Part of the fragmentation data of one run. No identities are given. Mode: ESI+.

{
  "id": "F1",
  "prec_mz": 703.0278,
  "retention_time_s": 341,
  "peaks": [[363.0859, 100], [143.0654, 48], [311.1267, 42], [357.1371, 41], [641.3084, 39], [447.0263, 38], [365.2045, 34], [457.1056, 34], [640.4670, 34], [408.0460, 32], [301.9213, 31], [470.0503, 30], [510.5670, 30], [356.9115, 28], [194.0694, 28], [498.2435, 28], [235.0234, 25], [340.1486, 25]]
}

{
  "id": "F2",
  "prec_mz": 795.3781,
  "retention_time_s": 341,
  "peaks": [[767.3312, 100], [511.6559, 97], [339.0703, 92], [757.0511, 78], [495.0730, 73], [565.1376, 73], [229.0332, 72], [153.8447, 68], [236.9128, 68], [593.3333, 68], [135.0054, 67], [716.4696, 67], [239.0896, 62], [527.1860, 62], [547.4418, 60], [553.7977, 60], [575.4271, 60], [687.0103, 60]]
}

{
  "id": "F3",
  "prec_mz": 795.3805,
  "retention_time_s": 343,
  "peaks": [[778.5633, 100], [551.0519, 98], [119.8956, 96], [156.9458, 96], [213.0112, 96], [283.2682, 94], [419.2254, 94], [791.4887, 90], [258.9178, 88], [311.1338, 88], [593.1976, 88], [453.4113, 82], [439.0172, 80], [663.0814, 80], [332.9198, 78], [418.8017, 78], [670.6774, 76], [226.9478, 73]]
}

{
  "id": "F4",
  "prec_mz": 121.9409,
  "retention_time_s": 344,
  "peaks": [[106.0652, 100], [107.0719, 38], [114.9551, 18]]
}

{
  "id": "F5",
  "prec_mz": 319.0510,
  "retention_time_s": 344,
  "peaks": [[121.0300, 100], [193.0455, 91], [117.0773, 35], [122.0276, 29], [103.0555, 26], [189.0153, 25], [173.9640, 23], [211.0600, 23], [160.1082, 21], [254.7335, 21], [153.0436, 20], [165.0513, 16], [265.0901, 11], [163.0561, 9], [269.2148, 3]]
}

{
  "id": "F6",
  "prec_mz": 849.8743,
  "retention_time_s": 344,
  "peaks": [[807.9947, 100], [636.9969, 38], [176.0386, 37], [383.1277, 36], [120.0047, 34], [312.1423, 34], [431.9406, 32], [676.0023, 31], [677.3069, 31], [476.2108, 31], [603.9244, 29], [359.2015, 28], [144.9259, 26], [279.1368, 26], [285.1876, 25], [665.0666, 25], [579.1094, 24], [343.1248, 23]]
}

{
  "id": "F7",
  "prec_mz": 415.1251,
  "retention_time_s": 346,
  "peaks": [[133.0624, 100], [151.0729, 44], [197.0251, 38], [119.0864, 36], [134.0685, 36], [275.1510, 35], [181.9468, 34], [182.1320, 34], [389.1502, 34], [205.1982, 32], [304.0312, 32], [255.0163, 30], [307.0996, 29], [274.0660, 26], [398.3397, 25], [412.3680, 25], [274.9167, 24], [411.1316, 24]]
}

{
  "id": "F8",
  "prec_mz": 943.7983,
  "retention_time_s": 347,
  "peaks": [[613.7498, 100], [140.9593, 87], [432.8504, 84], [367.1885, 79], [590.3213, 77], [816.3212, 75], [728.4299, 74], [364.9647, 70], [644.3860, 69], [424.8057, 67], [906.3210, 67], [371.1615, 66], [726.0577, 66], [569.3748, 64], [549.9261, 61], [329.1609, 59], [917.6743, 59], [133.9805, 57]]
}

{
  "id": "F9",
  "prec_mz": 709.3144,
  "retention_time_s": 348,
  "peaks": [[315.1837, 100], [343.1316, 92], [448.3398, 89], [324.9284, 87], [511.0704, 85], [177.1041, 83], [707.4490, 83], [497.0539, 75], [350.8984, 74], [188.0258, 70], [346.8540, 68], [550.6357, 68], [557.0805, 68], [479.8782, 66], [220.9198, 64], [492.3221, 62], [661.4572, 62], [566.2069, 55]]
}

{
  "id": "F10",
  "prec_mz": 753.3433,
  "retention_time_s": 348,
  "peaks": [[267.0537, 100], [128.9559, 87], [164.0248, 83], [495.1655, 83], [579.1420, 77], [373.1387, 74], [142.9344, 66], [216.1654, 66], [464.9594, 64], [318.1693, 60], [695.8912, 58], [288.9164, 57], [442.2336, 57], [315.1589, 53], [497.0761, 53], [522.1846, 51], [321.9540, 45], [582.1008, 45]]
}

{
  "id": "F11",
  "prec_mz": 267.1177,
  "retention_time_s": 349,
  "peaks": [[98.9840, 100], [265.1707, 11], [226.1387, 7], [259.8150, 7], [100.9829, 6], [100.0192, 3], [258.0856, 3], [237.1209, 2]]
}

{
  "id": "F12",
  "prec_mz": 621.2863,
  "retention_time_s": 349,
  "peaks": [[293.1331, 100], [234.1210, 96], [272.9235, 87], [470.0931, 83], [229.1384, 80], [375.1983, 80], [425.2528, 74], [304.9336, 72], [612.4979, 65], [312.7504, 63], [506.4422, 63], [402.0297, 61], [357.1406, 59], [516.7957, 57], [249.7705, 52], [393.4486, 52], [431.1295, 48], [354.8650, 46]]
}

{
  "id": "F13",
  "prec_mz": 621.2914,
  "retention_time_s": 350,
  "peaks": [[468.8686, 100], [358.1645, 96], [239.0864, 89], [419.0907, 87], [429.9652, 87], [619.3934, 87], [357.1445, 79], [107.9634, 77], [265.8615, 77], [618.2151, 74], [370.8626, 72], [316.2022, 68], [346.9172, 66], [452.8433, 62], [618.4082, 62], [565.1374, 53], [538.1312, 49], [331.0304, 40]]
}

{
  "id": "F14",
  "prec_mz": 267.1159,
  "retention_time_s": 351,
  "peaks": [[98.9859, 100], [99.0092, 30], [226.1628, 30], [200.8790, 29], [97.0795, 25], [167.9917, 24], [167.0643, 24], [111.0812, 18], [151.1094, 18], [207.8837, 15]]
}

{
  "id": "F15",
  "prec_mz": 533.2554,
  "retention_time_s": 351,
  "peaks": [[303.1085, 100], [500.7927, 91], [503.1425, 80], [479.2726, 79], [149.1392, 66], [190.9298, 63], [199.0835, 61], [369.2011, 57], [422.0374, 54], [315.1591, 48], [359.7972, 39], [344.2718, 38], [374.8747, 38], [528.3882, 36], [222.0336, 29], [132.9804, 27], [368.8456, 9]]
}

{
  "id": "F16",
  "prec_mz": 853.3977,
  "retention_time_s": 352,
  "peaks": [[808.0032, 100], [341.9825, 57], [249.9248, 56], [339.0518, 56], [499.8311, 56], [810.0163, 56], [557.8466, 54], [560.1152, 52], [591.8607, 49], [595.2349, 48], [131.0026, 47], [275.0715, 47], [809.0424, 46], [615.2448, 44], [491.8896, 43], [529.2806, 43], [769.1898, 43], [226.9506, 42]]
}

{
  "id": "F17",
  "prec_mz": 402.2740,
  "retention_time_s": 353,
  "peaks": [[283.2624, 100], [272.1843, 12], [338.3119, 11], [284.2707, 10], [295.1607, 9], [166.8534, 8], [225.9353, 7], [359.7745, 7], [172.0424, 7], [336.0571, 6], [285.9978, 6], [130.0680, 6], [281.7293, 6], [284.7706, 4], [291.1535, 4], [269.2372, 3], [383.2518, 3], [284.3376, 3]]
}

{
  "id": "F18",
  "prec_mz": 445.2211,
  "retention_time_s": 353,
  "peaks": [[222.0839, 100], [155.0664, 94], [311.0283, 94], [233.0716, 90], [365.1549, 78], [403.2358, 63], [269.2764, 61], [398.1287, 61], [363.0814, 55], [418.1622, 53], [316.0606, 45], [438.8626, 43], [439.3797, 41], [283.8411, 39], [308.0381, 20]]
}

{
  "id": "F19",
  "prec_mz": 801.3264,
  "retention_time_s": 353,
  "peaks": [[215.0638, 100], [357.1461, 83], [420.8934, 83], [199.0947, 78], [216.0982, 76], [198.9150, 75], [342.8921, 69], [311.8677, 68], [158.0571, 66], [276.2043, 66], [509.8609, 59], [799.6670, 59], [356.9640, 58], [533.1336, 58], [592.3395, 58], [618.6556, 58], [555.3533, 56], [772.8314, 56]]
}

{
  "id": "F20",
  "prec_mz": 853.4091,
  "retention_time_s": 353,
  "peaks": [[808.0145, 100], [220.9613, 53], [143.1082, 52], [286.9612, 45], [506.3394, 45], [675.9755, 42], [757.6093, 39], [180.0135, 38], [515.1774, 37], [338.9089, 36], [467.4002, 35], [509.7711, 35], [461.9176, 34], [711.5076, 34], [155.9848, 34], [578.7255, 34], [181.1903, 33], [329.2512, 33]]
}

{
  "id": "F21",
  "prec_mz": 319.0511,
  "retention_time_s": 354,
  "peaks": [[121.0255, 100], [245.0781, 52], [188.0259, 38], [163.0399, 37], [189.0397, 37], [277.1549, 35]]
}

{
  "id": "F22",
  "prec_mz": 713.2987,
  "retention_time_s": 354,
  "peaks": [[156.0818, 100], [371.1812, 98], [488.0833, 94], [463.8745, 92], [341.9715, 86], [171.0545, 82], [194.9464, 82], [319.2388, 82], [641.3637, 82], [440.1561, 78], [618.6706, 71], [696.0805, 71], [703.1818, 69], [479.2509, 67], [706.5317, 67], [329.0311, 65], [616.0695, 65], [465.1141, 63]]
}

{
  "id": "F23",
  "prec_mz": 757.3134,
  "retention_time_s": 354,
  "peaks": [[347.9336, 100], [695.7970, 81], [451.1678, 73], [321.2439, 71], [754.0639, 71], [447.0725, 69], [669.4407, 69], [524.2015, 63], [407.7886, 61], [297.8922, 60], [509.0570, 58], [692.3104, 58], [363.0777, 55], [364.0833, 53], [521.2757, 53], [196.9383, 52], [508.2894, 52], [713.3670, 52]]
}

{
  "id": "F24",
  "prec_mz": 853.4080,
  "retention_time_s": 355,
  "peaks": [[808.0267, 100], [427.8920, 80], [669.1061, 77], [236.9556, 71], [306.1026, 68], [175.9883, 67], [740.9993, 67], [596.0704, 64], [808.0052, 64], [410.8568, 62], [721.4428, 62], [807.9893, 61], [243.9422, 58], [307.2632, 58], [675.9705, 58], [719.3062, 55], [440.7910, 54], [491.4395, 54]]
}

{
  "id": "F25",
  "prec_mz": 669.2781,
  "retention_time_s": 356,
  "peaks": [[171.0649, 100], [159.0145, 71], [271.1479, 71], [345.2438, 67], [408.8987, 67], [157.0754, 63], [169.0536, 61], [586.8067, 61], [187.0584, 58], [331.1754, 58], [371.1664, 57], [199.0962, 54], [372.0864, 54], [419.2375, 54], [500.8685, 54], [156.0669, 53], [308.0976, 53], [437.2383, 53]]
}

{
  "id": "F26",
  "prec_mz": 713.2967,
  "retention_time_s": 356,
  "peaks": [[199.0891, 100], [356.9228, 98], [533.9613, 96], [213.1245, 93], [287.9702, 86], [371.1595, 84], [246.1074, 77], [141.0539, 74], [388.1415, 74], [429.9942, 72], [233.1872, 67], [368.1580, 65], [439.1479, 65], [459.7261, 56], [691.7241, 51], [693.2639, 51], [135.0008, 49], [497.9376, 49]]
}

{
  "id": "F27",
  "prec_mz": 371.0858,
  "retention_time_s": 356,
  "peaks": [[283.2629, 100], [284.2623, 25], [159.1149, 20], [243.0044, 19], [141.1225, 17], [146.1647, 17], [181.0886, 17], [255.1019, 14], [354.1121, 14], [165.0051, 14], [285.2680, 14], [294.2487, 11], [359.2464, 10], [287.1400, 8], [234.2856, 5], [251.8951, 2]]
}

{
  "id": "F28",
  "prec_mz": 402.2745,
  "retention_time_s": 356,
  "peaks": [[283.2637, 100], [115.8766, 25], [269.2014, 20], [175.0338, 20], [133.0630, 18], [200.9891, 18], [162.1949, 17], [218.0688, 17], [284.2672, 17], [311.3093, 16], [244.0355, 15], [101.0590, 14], [382.1268, 14], [298.8376, 11], [317.1620, 10], [150.9383, 9], [194.1664, 9], [288.1594, 8]]
}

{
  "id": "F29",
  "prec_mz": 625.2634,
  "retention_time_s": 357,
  "peaks": [[622.4404, 100], [503.1382, 68], [220.9289, 67], [102.0660, 63], [199.0919, 57], [145.0265, 55], [333.1885, 55], [361.1917, 54], [148.1468, 51], [514.2611, 51], [156.0719, 49], [437.1759, 49], [188.0642, 48], [215.0872, 48], [418.7492, 48], [410.2919, 46], [548.3408, 46], [287.1367, 45]]
}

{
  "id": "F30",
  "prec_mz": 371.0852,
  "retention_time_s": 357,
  "peaks": [[283.2614, 100], [284.2657, 34], [190.7759, 32], [128.9628, 25], [199.0358, 25], [118.0807, 22], [255.2354, 21], [150.9505, 21], [243.0324, 19], [351.1523, 18], [283.2313, 18], [368.4254, 18], [369.3160, 18], [284.8279, 17], [141.1650, 16], [227.8661, 14], [283.3419, 13], [297.9953, 11]]
}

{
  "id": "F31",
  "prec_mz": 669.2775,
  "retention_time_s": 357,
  "peaks": [[331.1479, 100], [352.0852, 67], [397.8430, 65], [661.3707, 65], [95.0839, 62], [155.0690, 54], [598.3029, 54], [357.1409, 51], [371.1514, 51], [300.1430, 49], [276.8768, 47], [467.1036, 47], [225.0688, 46], [387.1385, 45], [621.3616, 45], [515.0873, 43], [597.3145, 43], [667.5113, 42]]
}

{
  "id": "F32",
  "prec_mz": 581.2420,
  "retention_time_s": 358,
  "peaks": [[200.0995, 100], [243.1130, 61], [262.1075, 53], [509.2729, 52], [105.0021, 51], [226.9687, 48], [469.2348, 48], [139.0754, 47], [347.8409, 47], [333.2103, 46], [374.7438, 44], [304.1212, 41], [331.1609, 40], [534.1177, 40], [398.8718, 38], [434.8487, 38], [579.1999, 38], [199.1004, 37]]
}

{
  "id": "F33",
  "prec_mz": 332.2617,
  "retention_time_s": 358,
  "peaks": [[240.2679, 100], [238.1059, 48], [300.1775, 42], [227.1427, 41], [121.0271, 36], [241.2640, 24], [153.0041, 20], [265.2228, 14], [116.9718, 12]]
}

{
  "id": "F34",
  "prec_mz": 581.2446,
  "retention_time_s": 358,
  "peaks": [[371.1541, 100], [134.8690, 98], [142.0555, 94], [331.1609, 94], [348.2716, 90], [434.9903, 88], [332.1830, 86], [492.9497, 86], [510.2837, 86], [579.5353, 84], [347.1692, 82], [110.0308, 78], [233.0475, 78], [510.1129, 78], [246.1230, 76], [223.1322, 73], [539.6468, 73], [113.0596, 71]]
}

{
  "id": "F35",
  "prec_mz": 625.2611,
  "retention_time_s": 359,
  "peaks": [[371.1673, 100], [357.1371, 72], [411.1636, 61], [199.0948, 55], [622.0316, 49], [190.9464, 45], [322.1436, 44], [288.1594, 41], [439.8724, 41], [305.2050, 40], [236.2332, 39], [107.9655, 38], [568.4069, 38], [623.3526, 37], [322.8619, 35], [594.3469, 35], [155.9650, 33], [290.7633, 33]]
}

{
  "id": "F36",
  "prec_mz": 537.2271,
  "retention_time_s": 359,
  "peaks": [[413.9164, 100], [215.0880, 87], [305.1529, 84], [161.0462, 82], [142.0629, 78], [196.1125, 78], [249.1609, 75], [105.0306, 73], [331.1646, 73], [171.0650, 71], [535.2959, 70], [216.0983, 67], [172.0634, 65], [149.1271, 62], [311.1935, 60], [420.1835, 60], [304.1385, 59], [389.1539, 59]]
}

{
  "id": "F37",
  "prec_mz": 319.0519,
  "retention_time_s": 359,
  "peaks": [[121.0289, 100], [261.1032, 47], [245.0782, 42], [194.0472, 33], [182.0487, 23], [193.0477, 23], [178.0855, 16]]
}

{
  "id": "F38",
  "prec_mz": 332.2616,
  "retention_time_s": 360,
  "peaks": [[240.2645, 100], [304.1211, 37], [213.9853, 34], [287.2041, 30], [241.2980, 25], [161.1245, 24], [241.2733, 24], [203.0427, 23], [242.2728, 18], [184.1086, 16], [273.1440, 6]]
}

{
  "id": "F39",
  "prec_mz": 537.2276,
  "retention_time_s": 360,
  "peaks": [[175.8431, 100], [175.1102, 93], [371.1656, 91], [238.9357, 85], [171.0649, 83], [157.8121, 81], [184.1005, 81], [517.1174, 81], [351.1447, 79], [162.8952, 72], [186.0852, 66], [420.1834, 64], [195.1493, 60], [344.9406, 57], [534.4390, 57], [199.0891, 55], [352.1263, 55], [434.8943, 55]]
}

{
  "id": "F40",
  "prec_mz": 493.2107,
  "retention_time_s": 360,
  "peaks": [[383.1507, 100], [420.1916, 75], [374.1430, 66], [296.7152, 64], [315.2192, 63], [199.0919, 62], [274.2008, 62], [217.1088, 60], [381.1859, 60], [351.1522, 59], [324.2079, 56], [369.9090, 55], [318.0168, 53], [385.1674, 53], [419.2049, 52], [469.1963, 52], [416.1665, 51], [171.0675, 49]]
}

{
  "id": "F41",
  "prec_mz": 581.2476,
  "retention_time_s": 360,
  "peaks": [[433.2068, 100], [123.1226, 86], [579.3243, 86], [183.1001, 84], [199.0947, 80], [315.7636, 76], [546.2875, 73], [579.0274, 69], [357.1540, 67], [498.4395, 65], [250.1797, 63], [547.7211, 63], [534.1000, 59], [438.4168, 55], [509.6230, 35], [477.3315, 25], [534.1774, 20], [418.8993, 10]]
}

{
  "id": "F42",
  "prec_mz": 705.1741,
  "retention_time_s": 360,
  "peaks": [[371.1605, 100], [357.1417, 39], [371.0889, 32], [244.0106, 32], [357.0247, 30], [158.9592, 29], [374.1646, 28], [235.0905, 28], [373.1611, 28], [441.2843, 26], [686.3015, 26], [156.9532, 25], [226.9537, 25], [331.2115, 25], [373.1159, 24], [372.1610, 23], [252.9132, 23], [349.1858, 23]]
}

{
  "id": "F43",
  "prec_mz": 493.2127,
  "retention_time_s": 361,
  "peaks": [[419.1625, 100], [446.1513, 79], [402.1775, 68], [200.1013, 62], [258.9977, 62], [365.1664, 62], [491.0380, 60], [220.9850, 58], [403.1613, 55], [222.9687, 53], [271.9283, 49], [393.0344, 49], [155.0689, 47], [383.1895, 47], [461.2848, 47], [95.0005, 45], [289.9899, 45], [323.9785, 45]]
}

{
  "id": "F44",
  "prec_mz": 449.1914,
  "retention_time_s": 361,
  "peaks": [[351.1260, 100], [374.1468, 81], [296.9551, 79], [371.1582, 78], [171.0675, 76], [244.1412, 75], [367.1390, 73], [127.0376, 69], [205.0811, 69], [289.0045, 69], [402.1536, 69], [223.0846, 67], [384.1017, 67], [160.1155, 66], [408.1906, 64], [178.9790, 57], [156.0743, 55], [361.8651, 55]]
}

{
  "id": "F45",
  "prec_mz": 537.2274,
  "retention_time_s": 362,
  "peaks": [[357.1407, 100], [196.1292, 65], [185.0658, 64], [193.0448, 58], [504.8179, 50], [366.1444, 46], [336.0645, 40], [386.7899, 40], [412.1608, 37], [282.2774, 35]]
}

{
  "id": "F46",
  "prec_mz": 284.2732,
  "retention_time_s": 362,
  "peaks": [[195.1048, 100], [215.0871, 98], [264.1459, 82], [243.0013, 80], [146.0925, 78], [266.1213, 69], [230.9285, 60], [282.1404, 60]]
}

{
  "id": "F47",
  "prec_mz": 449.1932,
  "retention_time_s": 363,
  "peaks": [[419.1772, 100], [290.2409, 64], [241.0137, 63], [441.5352, 61], [188.0587, 59], [349.0149, 58], [177.0595, 53], [98.0605, 51], [447.2115, 51], [234.1212, 49], [354.7154, 47], [263.9667, 46], [116.9481, 45], [294.8977, 45], [384.1097, 45], [321.1977, 43], [371.1465, 43], [384.2033, 43]]
}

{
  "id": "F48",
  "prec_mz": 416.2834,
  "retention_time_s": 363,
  "peaks": [[297.2783, 100], [405.1726, 26], [390.1832, 19], [296.8456, 18], [298.2753, 18], [142.9441, 17], [115.0746, 16], [354.3369, 16], [357.1409, 16], [299.2851, 16], [253.1850, 14], [327.1927, 14], [238.8220, 13], [274.9891, 12], [373.1775, 12], [396.2885, 11], [397.2320, 2]]
}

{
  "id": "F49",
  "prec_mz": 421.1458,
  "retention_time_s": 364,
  "peaks": [[321.1396, 100], [141.0896, 79], [221.0570, 60], [146.9828, 59], [221.0830, 54], [120.9681, 51], [299.2992, 48], [419.1770, 48], [203.0345, 43], [405.2012, 43], [147.9823, 41], [278.0938, 39], [222.9572, 38], [241.1778, 38], [257.0992, 35], [363.2869, 30], [323.2093, 18], [325.3022, 16]]
}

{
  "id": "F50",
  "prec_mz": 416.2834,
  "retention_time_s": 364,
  "peaks": [[297.2729, 100], [129.9866, 45], [373.1703, 45], [357.1418, 42], [159.0599, 38], [283.2602, 38], [298.2791, 38], [107.0824, 37], [284.2706, 35], [360.0848, 35], [361.1695, 35], [274.9432, 34], [107.9677, 33], [295.0997, 33], [310.7657, 32], [131.0871, 31], [399.2142, 28], [401.1970, 27]]
}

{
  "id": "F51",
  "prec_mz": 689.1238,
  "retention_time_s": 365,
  "peaks": [[459.1494, 100], [400.1519, 98], [460.1542, 86], [243.1080, 79], [399.1407, 77], [166.2168, 57], [156.0850, 54], [172.0949, 50], [202.1083, 50], [140.9619, 49], [184.0981, 49], [229.0918, 49], [372.1695, 49], [421.2290, 48], [181.0808, 47], [214.0904, 47], [215.1123, 47], [239.0776, 47]]
}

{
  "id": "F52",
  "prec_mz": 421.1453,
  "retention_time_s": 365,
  "peaks": [[146.9780, 100], [321.1449, 85], [221.0537, 54], [110.9786, 42], [150.0229, 40], [203.0429, 40], [205.1156, 36], [181.0834, 33], [383.1587, 29], [402.2898, 29], [204.0453, 28], [353.0946, 26], [147.9895, 23]]
}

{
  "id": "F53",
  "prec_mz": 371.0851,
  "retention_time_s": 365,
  "peaks": [[142.1585, 100], [100.1163, 36], [202.1818, 31], [324.3255, 22], [143.1633, 14], [322.1153, 14], [96.0841, 12], [203.1819, 12], [115.8553, 12], [326.3412, 11], [107.0473, 10], [144.1675, 10], [223.1176, 10], [142.0723, 10], [239.1114, 10], [345.2035, 10], [162.1342, 9], [268.2621, 9]]
}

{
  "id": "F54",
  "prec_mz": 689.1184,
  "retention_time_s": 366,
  "peaks": [[459.1575, 100], [156.0748, 57], [427.1189, 57], [357.1494, 53], [243.1164, 50], [430.1185, 43], [408.1670, 42], [203.0656, 41], [154.0671, 41], [289.0963, 40], [386.1801, 39], [214.0875, 38], [313.2752, 36], [371.1617, 35], [460.1433, 35], [421.2350, 34], [197.1145, 32], [394.3459, 32]]
}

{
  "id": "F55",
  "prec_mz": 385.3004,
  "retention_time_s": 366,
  "peaks": [[324.3277, 100], [278.1402, 30], [133.0655, 27], [273.1114, 27], [215.0466, 26], [325.3508, 25], [322.1331, 23], [325.3225, 23], [385.3006, 20], [322.2975, 16], [281.1688, 15], [383.2758, 15], [238.7514, 12], [239.1975, 11], [326.3224, 9]]
}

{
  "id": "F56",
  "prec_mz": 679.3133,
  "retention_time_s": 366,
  "peaks": [[371.1588, 100], [150.8529, 80], [164.9184, 78], [486.2697, 72], [178.9606, 69], [237.0723, 69], [164.1271, 62], [587.2413, 61], [584.0963, 59], [359.1261, 58], [544.3135, 56], [611.0715, 56], [244.0918, 55], [581.0172, 55], [357.0999, 53], [162.8318, 52], [677.4046, 52], [140.9572, 50]]
}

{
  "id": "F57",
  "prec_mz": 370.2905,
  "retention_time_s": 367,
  "peaks": [[142.1585, 100], [100.1119, 52], [324.3231, 22], [202.1786, 20], [164.9387, 14], [119.0842, 13], [151.0141, 12], [101.1110, 12], [143.1600, 12], [177.1678, 11], [142.0887, 10], [207.0381, 10], [243.0107, 10], [329.2406, 10], [130.1566, 9], [250.7972, 9], [278.0802, 9], [283.2598, 9]]
}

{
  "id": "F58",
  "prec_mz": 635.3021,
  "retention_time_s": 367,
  "peaks": [[226.9537, 100], [501.1136, 72], [566.9274, 58], [177.0380, 55], [243.1069, 55], [584.6009, 54], [95.0102, 51], [184.0763, 51], [185.0253, 51], [467.3015, 51], [557.1138, 51], [183.0705, 50], [158.9668, 47], [313.1770, 47], [359.1484, 47], [357.1530, 45], [577.3956, 45], [526.0853, 42]]
}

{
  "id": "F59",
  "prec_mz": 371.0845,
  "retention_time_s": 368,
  "peaks": [[142.1590, 100], [324.3268, 59], [172.1025, 33], [105.0714, 32], [144.0837, 28], [244.9192, 27], [111.0812, 26], [369.2930, 26], [100.1101, 24], [202.1828, 24], [325.3304, 24], [143.1559, 24], [186.9223, 24], [204.1815, 24], [309.1359, 22], [339.1801, 20], [368.6507, 20], [100.0790, 18]]
}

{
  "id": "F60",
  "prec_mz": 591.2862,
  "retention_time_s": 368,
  "peaks": [[365.1550, 100], [357.1460, 94], [546.6642, 85], [589.4274, 85], [112.9601, 81], [327.9309, 81], [259.1131, 80], [240.7974, 78], [387.1619, 78], [427.8591, 72], [128.9538, 69], [589.0505, 69], [286.9040, 65], [358.1570, 65], [263.8050, 61], [316.8502, 61], [335.2368, 61], [436.4687, 61]]
}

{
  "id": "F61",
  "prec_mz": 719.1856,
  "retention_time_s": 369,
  "peaks": [[371.1621, 100], [372.1579, 41], [499.2085, 31], [128.0694, 30], [357.1483, 27], [674.7189, 24], [492.1147, 24], [135.0031, 23], [389.1685, 23], [423.1708, 23], [379.2378, 22], [601.5345, 22], [329.2441, 21], [497.3249, 21], [243.9422, 20], [385.8160, 20], [413.3253, 20], [548.2009, 20]]
}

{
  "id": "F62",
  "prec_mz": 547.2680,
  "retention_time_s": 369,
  "peaks": [[398.1764, 100], [240.1123, 81], [412.2578, 75], [443.1131, 73], [154.1286, 69], [283.2581, 67], [227.1906, 65], [545.2739, 65], [117.9575, 63], [172.0346, 63], [229.9195, 60], [544.6652, 52], [357.8407, 50], [198.8898, 42], [320.2531, 42], [419.1763, 42], [545.3621, 38], [371.1540, 31]]
}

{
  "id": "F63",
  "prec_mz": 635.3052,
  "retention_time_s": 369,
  "peaks": [[601.3930, 100], [548.2568, 79], [289.2110, 72], [561.8210, 72], [220.9318, 69], [482.9570, 64], [494.2628, 62], [253.9778, 59], [369.3656, 59], [446.2313, 59], [442.7990, 57], [552.1501, 57], [612.0108, 57], [357.1935, 52], [353.3491, 50], [227.7699, 45], [365.1322, 45], [373.1197, 43]]
}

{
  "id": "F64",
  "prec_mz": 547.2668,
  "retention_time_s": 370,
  "peaks": [[129.9411, 100], [252.7552, 96], [135.0795, 94], [351.0666, 91], [466.9834, 91], [168.8493, 89], [283.2683, 87], [115.9581, 85], [365.1438, 85], [531.4995, 78], [107.9614, 76], [258.8218, 74], [525.6382, 70], [293.1437, 67], [450.2597, 67], [132.9897, 65], [228.9038, 65], [159.1375, 63]]
}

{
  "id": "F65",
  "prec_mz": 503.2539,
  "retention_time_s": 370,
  "peaks": [[239.0835, 100], [183.1244, 93], [281.9868, 93], [357.1357, 91], [417.1377, 89], [418.1260, 89], [285.0363, 87], [146.0998, 78], [241.0880, 76], [109.9014, 73], [366.1409, 73], [442.1587, 73], [379.1644, 71], [189.0207, 67], [181.0994, 65], [398.8203, 65], [226.1061, 64], [358.1347, 60]]
}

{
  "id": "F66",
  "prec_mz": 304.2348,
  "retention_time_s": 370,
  "peaks": [[212.2399, 100], [163.1163, 53], [216.0399, 35], [261.2352, 30], [174.0663, 20]]
}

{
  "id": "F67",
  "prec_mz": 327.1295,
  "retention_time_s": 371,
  "peaks": [[130.0820, 100], [186.2124, 74], [105.0696, 61], [256.2575, 59], [258.7357, 39]]
}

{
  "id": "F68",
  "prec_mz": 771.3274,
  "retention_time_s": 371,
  "peaks": [[216.9157, 100], [416.9391, 83], [566.2368, 83], [686.4177, 79], [599.2439, 78], [183.1031, 76], [501.1190, 71], [134.9987, 67], [383.1592, 67], [644.1149, 65], [685.9328, 65], [371.1828, 64], [401.1698, 64], [193.1033, 60], [529.0850, 60], [329.2159, 59], [410.9303, 59], [685.3856, 59]]
}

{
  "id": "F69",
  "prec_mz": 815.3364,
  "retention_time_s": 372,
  "peaks": [[224.9408, 100], [256.8919, 96], [149.0229, 94], [419.1895, 94], [287.0125, 92], [371.1803, 87], [486.7531, 85], [524.1434, 85], [534.3395, 85], [811.4462, 83], [187.0887, 81], [719.3398, 81], [550.5204, 79], [563.4981, 77], [439.1509, 75], [587.8159, 75], [476.1071, 72], [551.2305, 72]]
}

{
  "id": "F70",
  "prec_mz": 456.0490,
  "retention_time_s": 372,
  "peaks": [[371.1672, 100], [323.9721, 58], [140.0656, 54], [279.1936, 52], [349.1233, 52], [372.1524, 52], [314.8807, 43], [371.2545, 38], [370.1663, 35], [184.9796, 33], [240.8134, 32], [322.8625, 30], [412.6629, 5]]
}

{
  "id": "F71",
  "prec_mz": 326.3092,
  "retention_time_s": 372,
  "peaks": [[105.0696, 100], [306.0094, 98], [151.0633, 93], [187.2168, 89], [186.2206, 71], [184.2009, 51], [291.0694, 11]]
}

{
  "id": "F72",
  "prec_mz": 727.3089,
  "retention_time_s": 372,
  "peaks": [[371.1595, 100], [402.1746, 82], [252.8600, 78], [249.0861, 69], [200.0961, 67], [455.1386, 67], [226.9512, 63], [399.1832, 60], [372.1563, 57], [684.3546, 57], [660.4870, 55], [117.0883, 54], [200.9557, 54], [524.1390, 54], [272.9342, 52], [373.9668, 51], [723.4666, 51], [555.8427, 49]]
}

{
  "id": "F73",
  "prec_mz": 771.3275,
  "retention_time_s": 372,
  "peaks": [[371.1588, 100], [215.0965, 65], [675.6514, 58], [331.1777, 54], [698.3472, 54], [287.1407, 53], [388.8603, 53], [374.8560, 52], [165.9348, 49], [421.2416, 49], [400.1814, 47], [577.4495, 47], [245.0974, 44], [491.7981, 43], [507.1427, 43], [732.3100, 43], [405.7906, 42], [259.1105, 41]]
}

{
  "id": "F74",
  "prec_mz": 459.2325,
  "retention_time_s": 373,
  "peaks": [[240.9339, 100], [235.8820, 93], [277.1192, 80], [98.9734, 79], [176.9960, 77], [238.1002, 77], [253.9308, 77], [260.1367, 77], [143.0943, 73], [440.1572, 64], [241.0482, 63], [371.1512, 55], [321.0022, 46], [394.8129, 34], [399.2822, 34], [262.8981, 29]]
}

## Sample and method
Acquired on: maXis
Material: 5-(3-Furan-2-yl-acryloyl)-2,2-dimethyl-4,6-dioxo-cyclohexanecarboxylic acid methyl ester
Method: Bruker maXis qTOF, C18, positive ESI, data-dependent MS/MS
Run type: standard
Extract: methanol
Data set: Pretwick Phytochemical Library (NIH)
